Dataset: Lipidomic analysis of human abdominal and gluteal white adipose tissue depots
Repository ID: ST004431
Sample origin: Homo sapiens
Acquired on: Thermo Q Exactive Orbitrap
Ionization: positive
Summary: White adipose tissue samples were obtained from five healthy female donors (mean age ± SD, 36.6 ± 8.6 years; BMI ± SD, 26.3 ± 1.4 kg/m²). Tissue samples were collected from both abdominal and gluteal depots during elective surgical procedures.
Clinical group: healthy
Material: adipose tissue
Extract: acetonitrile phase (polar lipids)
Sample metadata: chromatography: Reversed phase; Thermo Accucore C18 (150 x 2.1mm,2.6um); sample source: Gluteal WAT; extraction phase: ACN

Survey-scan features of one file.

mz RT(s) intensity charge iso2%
305.1728 1768 6.1e4 - -
550.5114 1771 5.6e4 - -
480.8417 1773 2.5e5 - -
285.2430 1773 9.2e4 - -
286.9077 1773 7.5e4 - -
315.1787 1773 5.6e4 - -
270.2146 1773 5.4e4 - -
265.1423 1773 4.9e4 - -
253.1804 1776 9.9e4 - -
261.1490 1776 5.3e4 - -
527.4358 1779 1.4e5 - -
336.1293 1781 3.3e5 - -
437.8762 1781 3.2e5 - -
330.2643 1781 6.0e4 - -
334.8375 1781 5.5e4 - -
774.2739 1781 4.9e4 - -
284.9107 1784 1.9e5 - -
604.7910 1784 1.0e5 - -
418.3490 1784 5.7e4 - -
803.5448 1786 6.5e4 - -
252.2040 1786 4.7e4 - -
289.2743 1789 1.1e5 - -
846.4860 1789 7.0e4 - -
356.3892 1789 6.5e4 - -
627.2375 1789 6.0e4 - -
464.8953 1789 5.5e4 - -
414.8506 1789 5.2e4 - -
347.3162 1789 5.1e4 - -
687.4431 1789 4.6e4 - -
699.5975 1789 4.6e4 - -
495.8349 1792 1.2e5 - -
674.7755 1792 1.0e5 - -
633.8073 1792 6.7e4 - -
350.0641 1792 5.8e4 - -
905.7597 1792 5.0e4 - -
613.1837 1794 5.2e4 - -
454.2936 1797 1.1e5 - -
277.2168 1797 7.0e4 - -
698.5942 1797 5.4e4 - -
566.5713 1797 5.4e4 - -
344.2994 1797 5.2e4 - -
568.8946 1797 5.0e4 - -
329.3612 1800 7.2e4 - -
629.5557 1800 6.1e4 - -
829.8123 1802 6.1e4 - -
593.5992 1802 5.9e4 - -
852.7293 1802 5.6e4 - -
430.2659 1802 5.0e4 - -
286.9588 1805 2.7e5 - -
631.8101 1805 9.8e4 - -
839.7534 1805 8.3e4 - -
551.5041 1805 8.1e4 - -
546.9157 1805 7.0e4 - -
585.4776 1805 6.5e4 - -
273.1854 1808 2.2e5 - -
563.8226 1808 1.2e5 - -
319.2849 1808 1.1e5 - -
255.1596 1808 7.9e4 - -
353.9015 1808 6.0e4 - -
329.1599 1808 5.8e4 - -
684.4908 1808 5.4e4 - -
255.1960 1808 5.3e4 - -
324.2173 1808 5.3e4 - -
252.1892 1810 1.2e5 - -
357.2042 1810 6.5e4 - -
396.9247 1810 5.2e4 - -
263.2375 1813 7.7e4 - -
336.2386 1813 5.7e4 - -
714.4701 1813 5.3e4 - -
833.2427 1813 5.1e4 - -
559.5179 1813 5.0e4 - -
557.4463 1816 8.7e4 - -
614.9032 1816 8.1e4 - -
672.5267 1816 7.9e4 - -
260.9494 1816 7.5e4 - -
314.2778 1816 7.0e4 - -
584.5259 1816 6.4e4 - -
282.2797 1816 5.9e4 - -
326.3424 1816 5.5e4 - -
464.9124 1818 9.4e4 - -
835.7719 1818 6.8e4 - -
270.3160 1818 5.9e4 - -
442.3022 1821 2.2e5 - -
269.1367 1821 6.1e4 - -
464.3745 1821 5.4e4 - -
550.5112 1821 5.1e4 - -
332.9997 1824 4.4e4 - -
251.0007 1826 2.9e5 - -
584.4745 1826 1.7e5 - -
299.2222 1826 6.9e4 - -
593.5993 1826 5.4e4 - -
553.4606 1829 1.7e5 - -
644.4956 1829 1.3e5 - -
672.7785 1829 9.9e4 - -
358.2011 1829 6.3e4 - -
330.2643 1829 4.9e4 - -
347.3162 1829 4.9e4 - -
287.2222 1832 1.0e5 - -
698.5939 1832 6.1e4 - -
370.2955 1832 5.4e4 - -
600.8902 1832 4.8e4 - -
699.7974 1834 9.1e4 - -
413.2898 1834 5.2e4 - -
402.3583 1834 5.1e4 - -
369.8885 1837 1.9e5 - -
714.4704 1837 5.9e4 - -
876.7392 1837 5.8e4 - -
636.8817 1837 4.7e4 - -
550.2188 1840 9.4e4 - -
299.1473 1840 7.9e4 - -
395.2779 1840 5.4e4 - -
629.5557 1842 5.1e4 - -
638.3100 1845 6.9e4 - -
779.8111 1845 6.1e4 - -
271.1157 1845 6.0e4 - -
654.5686 1845 5.4e4 - -
464.8952 1845 5.4e4 - -
328.0120 1848 1.5e5 - -
336.3114 1848 1.0e5 - -
586.8714 1850 6.8e4 - -
701.7945 1850 5.6e4 - -
408.9175 1853 6.2e4 - -
326.3424 1853 5.2e4 - -
410.8571 1856 5.4e5 - -
453.3263 1856 1.9e5 - -
370.1291 1856 1.8e5 - -
742.7628 1856 9.2e4 - -
736.8633 1856 7.8e4 - -
846.4856 1856 7.1e4 - -
329.1599 1856 5.6e4 - -
306.2432 1856 5.6e4 - -
325.2374 1856 5.0e4 - -
358.2011 1856 4.9e4 - -
416.3546 1858 8.1e4 - -
643.8363 1858 7.8e4 - -
295.2124 1861 8.1e4 - -
682.8905 1861 6.0e4 - -
1024.7424 1861 6.0e4 - -
633.8072 1861 5.8e4 - -
328.2486 1861 5.6e4 - -
559.5184 1861 5.3e4 - -
261.1490 1861 5.0e4 - -
575.8484 1864 8.5e4 - -
537.3960 1864 6.1e4 - -
481.2848 1864 6.0e4 - -
350.0640 1864 5.6e4 - -
550.4173 1864 4.8e4 - -
618.3497 1866 2.3e5 - -
330.0090 1866 1.3e5 - -
538.8006 1866 1.2e5 - -
628.4997 1866 1.1e5 - -
315.2536 1866 9.9e4 - -
363.3111 1866 9.2e4 - -
324.2175 1866 5.2e4 - -
684.8044 1869 2.1e5 - -
353.9015 1869 6.9e4 - -
601.4723 1869 6.4e4 - -
269.1368 1869 5.9e4 - -
303.2899 1869 5.5e4 - -
761.2221 1869 5.4e4 - -
903.7597 1869 5.3e4 - -
647.3848 1871 1.3e5 - -
267.1209 1871 5.5e4 - -
439.8727 1874 1.1e5 - -
289.1781 1874 8.0e4 - -
263.1647 1874 6.8e4 - -
474.3798 1874 5.9e4 - -
991.8036 1874 5.5e4 - -
616.8169 1877 2.1e5 - -
954.7571 1877 1.1e5 - -
507.8604 1877 8.5e4 - -
409.2725 1877 5.8e4 - -
701.7948 1877 5.7e4 - -
336.2388 1877 5.5e4 - -
310.2367 1877 5.2e4 - -
288.2539 1879 8.8e4 - -
810.7519 1879 8.3e4 - -
1090.7328 1879 6.1e4 - -
413.2384 1879 5.9e4 - -
684.4905 1879 5.5e4 - -
808.7529 1882 8.3e4 - -
659.5146 1882 6.1e4 - -
537.1674 1882 6.0e4 - -
548.8294 1885 2.5e5 - -
476.3300 1885 5.4e4 - -
267.1961 1887 4.9e5 1 -
425.2158 1887 3.0e5 - -
636.8823 1887 5.0e4 - -
333.3005 1890 9.9e4 - -
619.3531 1890 9.3e4 - -
497.4254 1890 9.0e4 - -
326.3424 1890 5.5e4 - -
722.8462 1890 5.2e4 - -
309.2278 1893 1.8e5 - -
281.1737 1893 1.3e5 - -
251.1628 1893 9.0e4 - -
335.2564 1893 7.1e4 - -
473.3252 1893 6.9e4 - -
701.2560 1893 6.9e4 - -
765.8377 1893 6.8e4 - -
385.1788 1893 5.4e4 - -
714.4697 1893 5.1e4 - -
546.8324 1895 3.9e5 - -
415.2734 1895 3.1e5 - -
394.3024 1895 2.2e5 - -
455.3142 1895 1.6e5 - -
353.2306 1895 6.8e4 - -
544.8923 1895 6.0e4 - -
371.8852 1895 5.7e4 - -
654.5685 1895 5.7e4 - -
613.1841 1895 4.7e4 - -
469.3301 1898 2.5e5 - -
752.7918 1901 1.6e5 - -
507.1390 1901 5.1e4 - -
391.1079 1903 1.9e5 - -
429.2619 1903 1.7e5 - -
288.9558 1903 9.5e4 - -
335.2212 1903 7.8e4 - -
660.2919 1903 7.1e4 - -
760.9053 1903 5.8e4 - -
746.8912 1903 5.5e4 - -
303.2900 1903 4.9e4 - -
284.9939 1906 1.7e5 - -
305.1729 1906 6.4e4 - -
283.1526 1906 6.0e4 - -
481.2848 1906 5.4e4 - -
494.3548 1906 5.4e4 - -
304.2488 1906 4.8e4 - -
489.8770 1909 1.1e5 - -
409.3729 1909 5.8e4 - -
478.8448 1911 4.0e5 - -
412.8541 1911 3.2e5 - -
251.2009 1911 2.4e5 - -
420.9689 1911 1.2e5 - -
459.3030 1911 8.5e4 - -
835.7723 1911 6.2e4 - -
306.2431 1911 5.2e4 - -
261.0773 1914 1.9e5 - -
421.8893 1914 1.1e5 - -
956.7549 1914 9.1e4 - -
269.1746 1914 7.4e4 - -
679.3677 1914 5.8e4 - -
352.1035 1914 4.9e4 - -
354.8950 1917 3.7e5 - -
614.8198 1917 3.3e5 - -
309.2046 1917 1.9e5 - -
866.7809 1917 1.7e5 - -
838.7506 1917 1.6e5 1 -
344.8663 1917 1.6e5 - -
385.2356 1917 1.6e5 - -
892.7970 1917 1.4e5 - -
740.7661 1917 8.7e4 - -
532.9001 1917 7.9e4 - -
881.7618 1917 6.9e4 - -
267.1209 1917 6.4e4 - -
698.5947 1917 6.3e4 - -
876.7399 1917 6.3e4 - -
537.3960 1917 6.3e4 - -
476.3302 1917 6.2e4 - -
497.8319 1917 6.0e4 - -
251.1258 1917 5.9e4 - -
418.3495 1917 5.1e4 - -
385.1548 1919 1.9e5 - -
381.2256 1919 1.0e5 - -
350.0642 1919 5.5e4 - -
862.7515 1919 5.4e4 - -
682.8072 1922 2.7e5 - -
478.9282 1922 8.8e4 - -
767.7851 1922 7.7e4 - -
659.5141 1922 6.6e4 - -
585.4778 1922 6.0e4 - -
326.3425 1922 5.6e4 - -
255.1960 1922 5.4e4 - -
777.8139 1925 1.5e5 - -
820.7792 1925 1.3e5 - -
522.3859 1925 1.0e5 - -
293.1734 1925 1.0e5 - -
450.8966 1925 9.5e4 - -
363.1720 1925 6.2e4 - -
1090.7316 1925 6.2e4 - -
310.2368 1925 5.7e4 - -
584.5256 1925 5.6e4 - -
308.2801 1927 1.0e5 - -
867.7843 1927 8.9e4 - -
894.8122 1927 5.4e4 - -
571.4618 1930 1.2e5 - -
513.4202 1930 1.0e5 - -
890.7829 1930 9.5e4 - -
880.7628 1930 7.9e4 - -
303.2900 1930 7.1e4 - -
846.4862 1930 6.8e4 - -
325.2000 1930 5.3e4 - -
774.2735 1930 4.8e4 - -
313.3664 1933 1.6e5 - -
439.3833 1933 1.4e5 - -
425.3663 1933 1.1e5 - -
836.7348 1933 9.5e4 - -
478.1793 1933 8.1e4 - -
409.2723 1933 6.4e4 - -
852.7318 1933 5.4e4 - -
548.3476 1933 4.6e4 - -
682.8912 1935 5.9e4 - -
270.2145 1935 5.2e4 - -
422.8826 1938 5.6e5 - -
573.8514 1938 2.4e5 - -
350.9877 1938 2.0e5 - -
453.3988 1938 9.1e4 - -
518.8844 1938 8.5e4 - -
891.7847 1938 7.1e4 - -
402.3586 1938 5.3e4 - -
349.0607 1941 2.6e5 - -
818.7822 1941 1.9e5 - -
291.2536 1941 1.9e5 - -
625.8511 1941 9.8e4 - -
426.2189 1941 8.4e4 - -
1024.7424 1941 6.4e4 - -
329.3613 1941 5.6e4 - -
750.7947 1943 2.4e5 - -
886.7692 1943 1.5e5 - -
845.8010 1943 1.3e5 - -
469.3940 1943 1.1e5 - -
470.3337 1943 1.0e5 - -
570.4377 1943 9.8e4 - -
1022.7449 1943 8.8e4 - -
675.4158 1943 6.3e4 - -
558.8580 1946 3.5e5 - -
659.2885 1946 1.7e5 - -
888.7672 1946 1.2e5 - -
692.9185 1946 8.7e4 - -
504.3211 1946 6.9e4 - -
263.1647 1946 5.2e4 - -
505.8642 1949 2.5e5 - -
267.1579 1949 8.2e4 - -
726.8334 1949 7.8e4 - -
493.1231 1949 7.0e4 - -
439.1513 1949 7.0e4 - -
379.9172 1951 4.9e5 - -
490.8704 1951 4.4e5 - -
348.9907 1951 2.0e5 - -
641.8390 1951 2.0e5 - -
709.8261 1951 1.8e5 - -
913.7877 1951 1.0e5 - -
981.7760 1951 1.0e5 - -
283.2265 1951 6.9e4 - -
583.8803 1954 5.1e5 - -
896.7982 1954 4.7e5 1 37
259.1330 1954 4.7e5 - -
651.8679 1954 4.5e5 - -
787.8424 1954 3.7e5 - -
626.8457 1954 3.4e5 - -
340.3579 1954 2.7e5 - -
830.8088 1954 2.2e5 - -
311.9297 1954 1.9e5 - -
342.3737 1954 1.6e5 - -
479.2628 1954 1.5e5 - -
311.2567 1954 1.1e5 - -
258.1365 1954 1.0e5 - -
1102.7584 1954 8.5e4 - -
794.8188 1954 7.9e4 - -
356.3892 1954 6.9e4 - -
679.3673 1954 6.9e4 - -
307.1900 1954 5.4e4 - -
365.1060 1957 4.2e5 - -
299.1107 1957 4.1e5 - -
474.9410 1957 4.0e5 - -
805.3472 1957 3.9e5 - -
964.7859 1957 3.9e5 - -
719.8552 1957 3.7e5 - -
765.8380 1957 3.7e5 - -
839.3410 1957 3.6e5 - -
867.8190 1957 3.6e5 - -
737.3600 1957 3.5e5 - -
365.2778 1957 3.5e5 - -
833.8255 1957 3.4e5 - -
799.8314 1957 3.1e5 - -
542.9287 1957 3.1e5 - -
901.8122 1957 3.0e5 - -
610.9158 1957 2.8e5 - -
1032.7733 1957 2.8e5 - -
384.2081 1957 2.6e5 - -
855.8300 1957 2.6e5 - -
678.9031 1957 2.5e5 - -
813.3391 1957 2.5e5 - -
731.8443 1957 2.5e5 - -
923.8158 1957 2.4e5 - -
417.3462 1957 2.4e5 - -
1100.7609 1957 2.3e5 - -
991.8044 1957 2.2e5 - -
406.9534 1957 2.1e5 - -
697.8505 1957 2.0e5 - -
294.2410 1957 2.0e5 - -
779.3455 1957 1.8e5 - -
651.3361 1957 1.7e5 - -
814.8780 1957 1.7e5 - -
600.8861 1957 1.7e5 - -
1059.7931 1957 1.7e5 - -
966.7846 1957 1.6e5 - -
271.1885 1957 1.6e5 - -
663.8566 1957 1.5e5 - -
261.1108 1957 1.4e5 - -
